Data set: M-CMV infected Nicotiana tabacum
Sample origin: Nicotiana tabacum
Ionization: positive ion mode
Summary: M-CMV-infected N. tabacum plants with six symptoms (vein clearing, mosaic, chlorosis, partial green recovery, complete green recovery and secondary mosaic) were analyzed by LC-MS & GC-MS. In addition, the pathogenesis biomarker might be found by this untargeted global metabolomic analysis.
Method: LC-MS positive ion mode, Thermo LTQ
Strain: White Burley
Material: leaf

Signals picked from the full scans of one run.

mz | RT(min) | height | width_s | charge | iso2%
272.2 | 0.86 | 6.5e4 | 2 | - | -
172.1 | 0.86 | 4.2e4 | 3 | - | -
273.1 | 0.86 | 2.5e4 | 2 | - | -
266.2 | 0.86 | 1.7e4 | 4 | - | -
684.1 | 0.87 | 1.9e4 | 2 | 1 | -
445.0 | 0.87 | 1.7e4 | 3 | - | -
380.0 | 0.87 | 1.6e4 | 3 | 1 | -
283.1 | 0.87 | 1.2e4 | 2 | - | -
247.9 | 0.88 | 6.3e4 | 5 | - | -
436.8 | 0.88 | 2.8e4 | 3 | 1 | -
267.1 | 0.88 | 2.3e4 | 3 | - | -
444.5 | 0.88 | 1.6e4 | 4 | - | -
156.2 | 0.88 | 1.5e4 | 9 | - | -
325.1 | 0.88 | 1.3e4 | 4 | - | -
203.1 | 0.88 | 2.8e4 | 3 | - | -
249.1 | 0.88 | 2.4e4 | 5 | - | -
456.9 | 0.88 | 1.5e4 | 3 | 1 | -
472.3 | 0.88 | 1.2e4 | 3 | - | -
312.4 | 0.88 | 1.1e4 | 4 | - | -
101.0 | 0.89 | 4.2e4 | 31 | - | -
157.0 | 0.89 | 4.1e4 | 5 | - | -
192.1 | 0.89 | 2.7e4 | 3 | - | -
245.3 | 0.89 | 1.4e4 | 2 | - | -
288.1 | 0.89 | 1.4e4 | 3 | - | -
320.1 | 0.89 | 1.2e4 | 2 | - | -
340.1 | 0.90 | 4.8e4 | 3 | - | -
206.1 | 0.90 | 2.8e4 | 7 | - | -
441.0 | 0.90 | 1.3e4 | 4 | - | -
269.9 | 0.91 | 1.9e4 | 2 | - | -
610.0 | 0.91 | 1.7e4 | 2 | 1 | 17
282.1 | 0.91 | 1.2e4 | 2 | - | -
209.0 | 0.91 | 5.1e4 | 2 | - | -
236.9 | 0.91 | 3.2e4 | 2 | - | -
413.9 | 0.91 | 2.9e4 | 2 | 1 | -
246.2 | 0.91 | 2.8e4 | 2 | - | -
369.1 | 0.91 | 2.6e4 | 2 | 1 | -
251.2 | 0.91 | 1.5e4 | 4 | - | -
292.0 | 0.91 | 1.5e4 | 2 | - | -
250.1 | 0.91 | 1.3e4 | 8 | - | -
294.1 | 0.91 | 1.2e4 | 5 | - | -
284.1 | 0.93 | 1.5e4 | 3 | - | -
200.1 | 0.94 | 2.8e4 | 2 | - | -
212.0 | 0.94 | 2.2e4 | 2 | - | -
341.3 | 0.94 | 1.5e4 | 3 | - | -
338.3 | 0.95 | 1.8e4 | 2 | - | -
263.2 | 0.95 | 1.6e4 | 4 | - | -
208.1 | 0.95 | 1.5e4 | 8 | - | -
376.2 | 0.95 | 1.2e4 | 3 | 1 | 24
266.0 | 0.95 | 1.2e4 | 4 | - | -
277.2 | 0.95 | 1.2e4 | 3 | - | -
487.1 | 0.96 | 5.4e4 | 3 | 1 | 4
191.0 | 0.96 | 4.1e4 | 2 | - | -
360.9 | 0.96 | 2.9e4 | 2 | - | -
201.1 | 0.96 | 1.6e4 | 4 | - | -
305.1 | 0.96 | 1.4e4 | 4 | - | -
397.0 | 0.96 | 1.2e4 | 2 | - | -
333.0 | 0.96 | 1.1e4 | 2 | - | -
220.1 | 0.97 | 3.9e4 | 2 | - | -
396.0 | 0.97 | 2.8e4 | 2 | - | -
190.3 | 0.97 | 2.3e4 | 3 | - | -
300.2 | 0.97 | 2.3e4 | 3 | 1 | -
178.0 | 0.97 | 1.3e4 | 9 | - | -
400.2 | 0.97 | 1.1e4 | 3 | - | -
446.2 | 0.97 | 1.3e4 | 5 | - | -
327.3 | 0.97 | 1.2e4 | 2 | - | -
233.2 | 0.98 | 1.9e4 | 3 | - | -
477.4 | 0.99 | 3.0e4 | 2 | 1 | 8
274.0 | 0.99 | 1.2e4 | 3 | - | -
242.1 | 0.99 | 5.2e4 | 2 | - | -
174.1 | 0.99 | 3.4e4 | 3 | - | -
197.1 | 0.99 | 1.7e4 | 17 | - | -
217.1 | 1.01 | 2.8e4 | 2 | - | -
234.1 | 1.01 | 1.5e4 | 18 | - | -
86.1 | 1.02 | 2.4e4 | 2 | - | -
238.1 | 1.03 | 1.8e4 | 3 | - | -
295.2 | 1.03 | 1.6e4 | 17 | - | -
194.1 | 1.05 | 2.4e4 | 3 | - | -
251.0 | 1.05 | 1.4e4 | 2 | - | -
252.0 | 1.05 | 1.2e4 | 3 | - | -
311.1 | 1.05 | 1.1e4 | 2 | - | -
705.0 | 1.05 | 1.1e4 | 3 | - | -
238.2 | 1.06 | 3.4e4 | 3 | 1 | -
167.1 | 1.06 | 2.9e4 | 27 | - | -
430.2 | 1.06 | 1.2e4 | 2 | - | -
245.2 | 1.07 | 3.2e4 | 2 | - | -
128.1 | 1.07 | 2.5e4 | 2 | - | -
343.2 | 1.07 | 1.2e4 | 1 | - | -
316.2 | 1.07 | 1.2e4 | 4 | - | -
338.1 | 1.08 | 3.9e4 | 2 | - | -
317.9 | 1.08 | 3.6e4 | 2 | - | -
242.9 | 1.08 | 3.1e4 | 3 | - | -
192.1 | 1.08 | 2.6e4 | 4 | - | -
318.9 | 1.08 | 2.0e4 | 1 | - | -
447.9 | 1.08 | 2.0e4 | 2 | - | -
317.2 | 1.08 | 1.6e4 | 2 | - | -
284.2 | 1.08 | 1.5e4 | 4 | - | -
221.2 | 1.08 | 1.3e4 | 3 | - | -
295.8 | 1.09 | 4.0e4 | 2 | - | -
436.3 | 1.09 | 1.3e4 | 2 | 1 | -
221.9 | 1.09 | 6.1e4 | 2 | 1 | -
427.1 | 1.09 | 4.0e4 | 3 | 1 | -
232.0 | 1.10 | 2.5e4 | 4 | - | -
258.2 | 1.10 | 2.0e4 | 3 | - | -
160.1 | 1.10 | 1.6e4 | 8 | - | -
207.2 | 1.10 | 1.5e4 | 4 | - | -
392.1 | 1.11 | 3.4e4 | 2 | - | -
391.3 | 1.11 | 3.0e4 | 3 | - | -
322.1 | 1.11 | 1.3e4 | 1 | - | -
263.2 | 1.11 | 1.6e4 | 2 | - | -
212.2 | 1.11 | 1.2e4 | 3 | - | -
228.1 | 1.11 | 1.1e4 | 2 | - | -
415.0 | 1.12 | 6.9e4 | 2 | 1 | -
225.9 | 1.12 | 6.1e4 | 2 | - | -
142.2 | 1.12 | 6.0e4 | 2 | - | -
402.7 | 1.12 | 5.3e4 | 2 | 1 | -
661.8 | 1.12 | 5.0e4 | 2 | 1 | -
608.3 | 1.12 | 4.9e4 | 1 | - | -
430.9 | 1.12 | 4.4e4 | 2 | 1 | -
476.0 | 1.12 | 2.4e4 | 2 | 1 | -
107.1 | 1.12 | 2.3e4 | 2 | - | -
607.0 | 1.12 | 2.2e4 | 2 | - | -
610.3 | 1.12 | 2.2e4 | 3 | 1 | -
511.0 | 1.12 | 2.1e4 | 2 | 1 | -
663.8 | 1.12 | 1.9e4 | 1 | - | -
236.2 | 1.12 | 1.7e4 | 2 | - | -
659.3 | 1.12 | 1.1e4 | 1 | - | -
175.0 | 1.13 | 2.9e4 | 3 | - | -
225.3 | 1.13 | 2.2e4 | 3 | - | -
213.0 | 1.13 | 2.1e4 | 2 | - | -
513.1 | 1.13 | 1.8e4 | 2 | - | -
358.1 | 1.13 | 1.5e4 | 2 | - | -
658.4 | 1.13 | 1.3e4 | 2 | - | -
301.9 | 1.13 | 3.0e4 | 2 | - | -
301.2 | 1.13 | 1.6e4 | 2 | - | -
230.3 | 1.13 | 1.3e4 | 2 | - | -
189.2 | 1.14 | 4.5e4 | 2 | - | -
256.5 | 1.14 | 2.3e4 | 3 | - | -
253.3 | 1.14 | 1.6e4 | 2 | - | -
295.4 | 1.14 | 1.2e4 | 5 | - | -
255.1 | 1.14 | 1.1e4 | 2 | - | -
203.0 | 1.15 | 6.9e4 | 1 | - | -
215.3 | 1.15 | 5.0e4 | 2 | - | -
339.3 | 1.15 | 4.8e4 | 1 | - | -
338.2 | 1.15 | 4.1e4 | 2 | - | -
120.0 | 1.15 | 3.6e4 | 2 | - | -
254.0 | 1.15 | 2.7e4 | 2 | - | -
134.1 | 1.15 | 2.6e4 | 1 | - | -
286.2 | 1.15 | 2.1e4 | 2 | - | -
344.2 | 1.15 | 1.8e4 | 1 | - | -
231.2 | 1.15 | 1.7e4 | 2 | - | -
229.2 | 1.15 | 1.5e4 | 2 | - | -
234.1 | 1.15 | 1.4e4 | 2 | - | -
244.1 | 1.15 | 1.2e4 | 2 | - | -
256.1 | 1.15 | 1.2e4 | 5 | - | -
242.2 | 1.15 | 1.2e4 | 3 | - | -
220.1 | 1.15 | 1.1e4 | 1 | - | -
356.1 | 1.15 | 4.6e4 | 1 | 1 | -
132.2 | 1.15 | 2.5e4 | 2 | - | -
266.1 | 1.15 | 2.3e4 | 2 | - | -
314.2 | 1.15 | 1.8e4 | 3 | - | -
265.0 | 1.15 | 1.4e4 | 3 | - | -
588.9 | 1.16 | 6.5e4 | 2 | 1 | -
245.9 | 1.16 | 5.6e4 | 2 | - | -
360.2 | 1.16 | 4.3e4 | 2 | - | -
264.0 | 1.16 | 3.6e4 | 2 | - | -
320.3 | 1.16 | 1.4e4 | 3 | - | -
219.2 | 1.16 | 1.3e4 | 3 | - | -
390.1 | 1.17 | 1.9e4 | 3 | - | -
353.2 | 1.17 | 1.3e4 | 3 | - | -
312.0 | 1.17 | 1.3e4 | 3 | - | -
408.2 | 1.17 | 1.1e4 | 3 | - | -
123.0 | 1.17 | 3.1e4 | 3 | - | -
216.3 | 1.17 | 1.4e4 | 3 | - | -
209.1 | 1.18 | 1.9e4 | 3 | - | -
359.1 | 1.18 | 1.1e4 | 3 | - | -
177.2 | 1.19 | 2.0e4 | 2 | - | -
275.9 | 1.19 | 1.1e4 | 1 | - | -
236.9 | 1.20 | 3.9e4 | 5 | - | -
146.3 | 1.20 | 1.7e4 | 4 | - | -
245.4 | 1.20 | 1.4e4 | 4 | - | -
200.1 | 1.20 | 1.2e4 | 2 | - | -
281.2 | 1.20 | 1.2e4 | 4 | - | -
81.1 | 1.21 | 1.2e4 | 7 | - | -
266.2 | 1.22 | 2.1e4 | 2 | - | -
326.9 | 1.22 | 2.9e4 | 2 | - | -
390.3 | 1.22 | 1.6e4 | 2 | - | -
309.5 | 1.22 | 1.1e4 | 6 | - | -
111.0 | 1.24 | 4.8e4 | 3 | - | -
80.2 | 1.24 | 3.3e4 | 2 | - | -
441.1 | 1.24 | 3.3e4 | 6 | - | -
282.1 | 1.24 | 2.0e4 | 2 | - | -
247.0 | 1.25 | 2.1e4 | 2 | - | -
264.2 | 1.25 | 1.8e4 | 2 | - | -
137.1 | 1.25 | 1.4e4 | 7 | - | -
310.0 | 1.25 | 1.1e4 | 5 | - | -
110.8 | 1.26 | 6.8e4 | 8 | - | -
170.1 | 1.26 | 3.6e4 | 4 | - | -
144.1 | 1.26 | 2.1e4 | 2 | - | -
110.2 | 1.26 | 1.8e4 | 7 | - | -
213.1 | 1.26 | 1.3e4 | 8 | - | -
172.1 | 1.26 | 3.6e4 | 3 | - | -
193.0 | 1.26 | 2.8e4 | 5 | - | -
354.8 | 1.26 | 1.6e4 | 2 | - | -
352.3 | 1.26 | 1.6e4 | 2 | - | -
316.1 | 1.27 | 3.0e4 | 2 | 1 | -
513.3 | 1.27 | 2.3e4 | 4 | - | -
522.2 | 1.27 | 1.9e4 | 3 | - | -
521.7 | 1.27 | 1.7e4 | 2 | - | -
160.3 | 1.28 | 3.9e4 | 5 | - | -
513.5 | 1.28 | 2.0e4 | 3 | - | -
391.1 | 1.28 | 1.9e4 | 4 | - | -
215.1 | 1.28 | 1.6e4 | 7 | - | -
438.1 | 1.28 | 1.4e4 | 3 | - | -
100.1 | 1.28 | 1.2e4 | 6 | - | -
292.2 | 1.28 | 2.8e4 | 2 | 1 | -
344.2 | 1.28 | 1.4e4 | 3 | - | -
486.4 | 1.28 | 1.4e4 | 7 | - | -
230.2 | 1.28 | 1.4e4 | 3 | - | -
225.1 | 1.28 | 1.3e4 | 4 | - | -
214.2 | 1.29 | 1.2e4 | 3 | - | -
298.4 | 1.29 | 1.1e4 | 4 | - | -
297.2 | 1.30 | 3.1e4 | 2 | - | -
227.2 | 1.30 | 2.2e4 | 4 | - | -
173.0 | 1.30 | 1.4e4 | 5 | - | -
251.1 | 1.30 | 1.2e4 | 3 | - | -
206.1 | 1.31 | 4.3e4 | 3 | 1 | -
339.0 | 1.31 | 4.1e4 | 3 | - | -
339.9 | 1.31 | 2.6e4 | 1 | - | -
252.1 | 1.31 | 1.8e4 | 1 | - | -
338.3 | 1.31 | 1.4e4 | 5 | - | -
262.0 | 1.31 | 1.4e4 | 3 | - | -
253.0 | 1.31 | 1.2e4 | 1 | - | -
308.0 | 1.31 | 6.2e4 | 2 | - | -
256.2 | 1.31 | 5.8e4 | 3 | - | -
107.0 | 1.31 | 2.9e4 | 3 | - | -
307.3 | 1.31 | 2.7e4 | 3 | - | -
309.0 | 1.31 | 2.5e4 | 4 | - | -
233.4 | 1.31 | 2.4e4 | 3 | - | -
320.2 | 1.31 | 2.2e4 | 3 | - | -
513.4 | 1.31 | 1.8e4 | 2 | - | -
366.2 | 1.31 | 1.4e4 | 3 | - | -
460.2 | 1.31 | 1.3e4 | 1 | - | -
267.0 | 1.32 | 5.2e4 | 2 | - | -
289.2 | 1.32 | 5.1e4 | 3 | - | -
440.1 | 1.32 | 2.0e4 | 2 | - | -
418.2 | 1.32 | 1.4e4 | 4 | - | -
296.8 | 1.32 | 1.3e4 | 8 | - | -
388.1 | 1.32 | 1.2e4 | 3 | - | -
439.0 | 1.33 | 4.1e4 | 2 | - | -
288.1 | 1.33 | 2.3e4 | 2 | - | -
306.6 | 1.33 | 1.4e4 | 1 | - | -
244.1 | 1.33 | 1.2e4 | 6 | - | -
791.2 | 1.33 | 1.1e4 | 5 | - | -
411.1 | 1.33 | 1.1e4 | 5 | - | -
152.1 | 1.33 | 3.6e4 | 3 | - | -
281.0 | 1.33 | 2.6e4 | 3 | - | -
129.1 | 1.33 | 1.9e4 | 6 | - | -
381.3 | 1.33 | 1.9e4 | 3 | - | -
796.6 | 1.33 | 1.5e4 | 2 | - | -
792.1 | 1.33 | 1.3e4 | 3 | - | -
214.1 | 1.34 | 1.7e4 | 2 | - | -
194.1 | 1.34 | 1.6e4 | 6 | - | -
404.1 | 1.34 | 1.5e4 | 2 | 1 | -
219.1 | 1.34 | 1.5e4 | 3 | - | -
274.1 | 1.35 | 3.2e4 | 3 | - | -
177.1 | 1.35 | 2.1e4 | 2 | - | -
314.3 | 1.35 | 1.9e4 | 2 | - | -
315.0 | 1.35 | 5.9e4 | 2 | - | -
459.4 | 1.35 | 4.1e4 | 2 | 1 | 22
477.1 | 1.35 | 2.5e4 | 2 | - | -
377.7 | 1.35 | 1.5e4 | 3 | - | -
208.1 | 1.36 | 3.1e4 | 1 | - | -
317.0 | 1.36 | 2.1e4 | 2 | - | -
258.5 | 1.36 | 1.9e4 | 2 | - | -
286.2 | 1.36 | 1.6e4 | 6 | - | -
328.2 | 1.36 | 1.5e4 | 2 | - | -
122.1 | 1.36 | 1.3e4 | 3 | - | -
609.4 | 1.36 | 1.3e4 | 2 | - | -
378.1 | 1.36 | 1.2e4 | 3 | - | -
175.1 | 1.36 | 1.2e4 | 4 | - | -
211.0 | 1.37 | 6.7e4 | 1 | - | -
416.0 | 1.37 | 5.6e4 | 1 | 1 | -
121.1 | 1.37 | 4.2e4 | 1 | - | -
270.2 | 1.37 | 3.8e4 | 2 | - | -
319.1 | 1.37 | 3.7e4 | 2 | 1 | -
221.0 | 1.37 | 3.5e4 | 1 | - | -
365.8 | 1.37 | 2.4e4 | 3 | - | -
348.2 | 1.37 | 1.3e4 | 2 | - | -
300.1 | 1.37 | 1.1e4 | 4 | - | -
424.2 | 1.37 | 1.1e4 | 3 | - | -
363.0 | 1.37 | 3.5e4 | 4 | 1 | -
375.1 | 1.37 | 2.8e4 | 3 | - | -
209.4 | 1.37 | 2.6e4 | 10 | - | -
274.5 | 1.37 | 1.5e4 | 1 | - | -
82.3 | 1.37 | 1.5e4 | 2 | - | -
331.1 | 1.37 | 1.3e4 | 7 | - | -
497.5 | 1.37 | 1.3e4 | 1 | - | -
190.1 | 1.38 | 3.5e4 | 2 | - | -
431.0 | 1.38 | 3.3e4 | 3 | - | -
673.6 | 1.38 | 3.2e4 | 2 | - | -
362.8 | 1.38 | 2.6e4 | 1 | - | -
341.1 | 1.38 | 2.0e4 | 2 | - | -
610.1 | 1.38 | 1.3e4 | 6 | - | -
340.3 | 1.38 | 1.2e4 | 2 | - | -
252.1 | 1.38 | 1.1e4 | 4 | - | -
366.3 | 1.38 | 1.1e4 | 4 | - | -
439.2 | 1.38 | 1.1e4 | 2 | - | -
267.1 | 1.38 | 5.1e4 | 3 | - | -
749.4 | 1.38 | 4.3e4 | 2 | - | -
95.3 | 1.38 | 3.7e4 | 3 | - | -
542.1 | 1.38 | 3.2e4 | 2 | 1 | -
425.1 | 1.38 | 3.0e4 | 2 | - | -
177.1 | 1.38 | 3.0e4 | 2 | - | -
376.0 | 1.38 | 2.3e4 | 2 | - | -
511.0 | 1.38 | 2.0e4 | 1 | - | -
113.1 | 1.38 | 1.7e4 | 2 | - | -
785.3 | 1.38 | 1.7e4 | 1 | - | -
377.0 | 1.38 | 1.2e4 | 4 | - | -
382.1 | 1.38 | 1.2e4 | 2 | - | -
345.1 | 1.38 | 1.2e4 | 2 | - | -
241.2 | 1.39 | 2.2e4 | 11 | - | -
143.1 | 1.39 | 2.1e4 | 17 | - | -
599.6 | 1.39 | 1.2e4 | 3 | 1 | -
440.7 | 1.40 | 4.6e4 | 3 | - | -
193.1 | 1.40 | 4.6e4 | 2 | - | -
174.1 | 1.40 | 1.7e4 | 5 | - | -
330.2 | 1.40 | 3.9e4 | 2 | - | -
247.1 | 1.40 | 3.5e4 | 3 | - | -
90.1 | 1.40 | 3.4e4 | 8 | - | -
286.7 | 1.40 | 3.2e4 | 6 | - | -
442.0 | 1.40 | 2.0e4 | 5 | 1 | -
362.1 | 1.40 | 1.6e4 | 3 | - | -
237.1 | 1.40 | 1.4e4 | 9 | - | -
355.1 | 1.40 | 1.3e4 | 4 | 1 | -
255.4 | 1.40 | 1.3e4 | 4 | - | -
361.1 | 1.41 | 3.4e4 | 2 | - | -
272.3 | 1.41 | 2.0e4 | 2 | - | -
192.1 | 1.41 | 1.9e4 | 4 | - | -
281.2 | 1.41 | 1.4e4 | 3 | - | -
401.1 | 1.41 | 1.2e4 | 1 | - | -
353.4 | 1.42 | 3.0e4 | 3 | - | -
261.2 | 1.42 | 2.6e4 | 2 | - | -
360.2 | 1.42 | 1.7e4 | 3 | - | -
408.2 | 1.42 | 1.7e4 | 2 | - | -
268.0 | 1.42 | 1.5e4 | 3 | - | -
282.0 | 1.42 | 1.5e4 | 3 | - | -
337.1 | 1.42 | 1.2e4 | 4 | - | -
277.9 | 1.42 | 1.1e4 | 4 | - | -
353.9 | 1.43 | 3.2e4 | 2 | - | -
141.0 | 1.43 | 3.1e4 | 2 | - | -
684.2 | 1.43 | 1.6e4 | 3 | - | -
145.1 | 1.43 | 2.2e4 | 24 | - | -
224.1 | 1.43 | 2.0e4 | 3 | - | -
91.0 | 1.44 | 6.8e4 | 12 | - | -
105.9 | 1.44 | 5.4e4 | 10 | - | -
226.2 | 1.44 | 4.1e4 | 2 | - | -
295.9 | 1.44 | 2.4e4 | 9 | - | -
194.1 | 1.44 | 1.8e4 | 9 | - | -
497.5 | 1.44 | 1.3e4 | 2 | 1 | -
225.2 | 1.44 | 1.3e4 | 7 | - | -
155.1 | 1.44 | 1.2e4 | 10 | - | -
304.1 | 1.45 | 6.2e4 | 9 | 1 | -
217.1 | 1.45 | 4.7e4 | 2 | - | -
260.2 | 1.45 | 2.5e4 | 2 | - | -
253.0 | 1.45 | 2.4e4 | 2 | - | -
290.2 | 1.45 | 1.6e4 | 3 | - | -
344.2 | 1.45 | 1.5e4 | 2 | - | -
244.1 | 1.45 | 1.2e4 | 7 | - | -
210.0 | 1.46 | 6.4e4 | 6 | - | -
322.3 | 1.46 | 4.2e4 | 2 | - | -
392.0 | 1.46 | 3.5e4 | 2 | - | -
286.2 | 1.46 | 2.7e4 | 3 | - | -
235.3 | 1.46 | 2.6e4 | 8 | - | -
291.2 | 1.46 | 2.2e4 | 3 | - | -
348.0 | 1.46 | 1.4e4 | 2 | - | -
449.4 | 1.46 | 1.3e4 | 3 | - | -
285.6 | 1.46 | 1.3e4 | 2 | - | -
397.2 | 1.46 | 1.2e4 | 4 | - | -
292.2 | 1.46 | 1.1e4 | 6 | - | -
507.2 | 1.46 | 2.3e4 | 3 | - | -
318.5 | 1.46 | 1.9e4 | 3 | - | -
302.2 | 1.46 | 1.2e4 | 3 | - | -
176.1 | 1.47 | 6.1e4 | 2 | - | -
307.0 | 1.47 | 3.2e4 | 2 | 1 | 24
319.0 | 1.47 | 2.2e4 | 3 | 1 | -
239.1 | 1.47 | 1.6e4 | 2 | - | -
229.2 | 1.47 | 1.3e4 | 8 | - | -
276.2 | 1.47 | 1.2e4 | 4 | - | -
262.3 | 1.48 | 4.0e4 | 3 | - | -
293.4 | 1.48 | 2.2e4 | 3 | - | -
240.2 | 1.48 | 1.5e4 | 7 | - | -
410.0 | 1.48 | 5.0e4 | 3 | 1 | -
154.1 | 1.48 | 3.1e4 | 2 | - | -
294.0 | 1.48 | 3.0e4 | 3 | - | -
215.1 | 1.48 | 1.8e4 | 3 | - | -
207.1 | 1.48 | 1.8e4 | 5 | - | -
216.1 | 1.48 | 1.7e4 | 10 | - | -
511.5 | 1.48 | 1.5e4 | 3 | - | -
277.3 | 1.48 | 1.4e4 | 4 | - | -
214.1 | 1.48 | 1.1e4 | 7 | - | -
